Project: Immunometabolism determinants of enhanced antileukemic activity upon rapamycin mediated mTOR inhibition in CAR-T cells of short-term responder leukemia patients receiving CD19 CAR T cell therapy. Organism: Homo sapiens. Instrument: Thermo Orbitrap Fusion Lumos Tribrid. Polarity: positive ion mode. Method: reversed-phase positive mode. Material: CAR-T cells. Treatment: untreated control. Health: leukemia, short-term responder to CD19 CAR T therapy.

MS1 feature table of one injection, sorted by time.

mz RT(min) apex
244.154 14.16 3.0e5
286.238 14.17 5.9e5
453.210 14.17 4.9e5
391.284 14.17 4.6e5
388.306 14.17 4.2e5
366.300 14.17 3.8e5
286.165 14.17 3.8e5
679.448 14.17 3.7e5
474.270 14.17 3.6e5
222.149 14.17 3.6e5
267.232 14.18 4.2e5
203.143 14.18 3.9e5
467.225 14.18 3.8e5
366.212 14.18 3.8e5
367.284 14.18 3.0e5
383.243 14.19 5.3e5
167.070 14.19 4.2e5
363.252 14.19 4.1e5
153.127 14.19 3.5e5
267.172 14.20 1.4e6
387.290 14.20 5.3e5
681.996 14.20 5.2e5
359.168 14.20 5.0e5
100.013 14.20 3.5e5
395.168 14.20 3.4e5
479.263 14.20 3.3e5
383.168 14.21 6.1e5
367.247 14.21 5.4e5
253.216 14.21 5.2e5
177.091 14.21 4.3e5
393.228 14.21 4.2e5
439.194 14.21 4.0e5
158.154 14.21 3.9e5
444.332 14.21 3.4e5
204.138 14.22 1.0e6
249.185 14.22 6.8e5
111.522 14.22 6.8e5
330.161 14.22 5.0e5
539.320 14.22 4.7e5
379.173 14.22 4.0e5
591.299 14.22 3.9e5
599.341 14.22 3.3e5
137.060 14.22 3.2e5
402.285 14.22 3.0e5
297.206 14.23 3.8e5
165.127 14.23 3.7e5
716.522 14.23 3.3e5
341.287 14.23 2.9e5
525.180 14.24 1.0e6
345.152 14.24 6.8e5
465.246 14.24 4.8e5
265.180 14.24 3.6e5
502.374 14.24 3.4e5
365.157 14.24 3.3e5
523.326 14.24 3.2e5
555.315 14.24 3.0e5
429.089 14.25 7.3e5
287.148 14.25 3.8e5
223.064 14.25 3.6e5
255.178 14.25 3.2e5
292.176 14.26 4.9e5
315.180 14.26 4.3e5
451.231 14.26 3.8e5
279.195 14.26 3.7e5
194.118 14.26 3.4e5
302.160 14.26 3.4e5
796.547 14.26 3.1e5
100.013 14.26 3.0e5
241.216 14.27 5.8e5
270.243 14.27 5.3e5
445.241 14.27 4.8e5
221.117 14.27 4.4e5
279.121 14.27 4.2e5
815.696 14.27 3.3e5
659.984 14.28 8.4e5
467.300 14.28 5.1e5
295.116 14.28 5.0e5
418.280 14.28 4.4e5
145.101 14.28 3.7e5
587.304 14.28 3.7e5
430.316 14.28 3.4e5
199.096 14.28 3.1e5
701.559 14.29 1.0e6
423.274 14.29 4.7e5
703.574 14.29 4.7e5
679.447 14.29 4.6e5
371.205 14.29 4.3e5
158.961 14.29 4.1e5
550.323 14.29 3.8e5
107.086 14.29 3.6e5
369.152 14.29 3.3e5
516.318 14.29 3.3e5
100.012 14.29 3.1e5
533.257 14.30 5.1e5
379.283 14.30 4.8e5
343.211 14.30 3.8e5
349.200 14.30 3.6e5
321.169 14.31 3.7e5
203.143 14.31 3.5e5
337.201 14.31 3.3e5
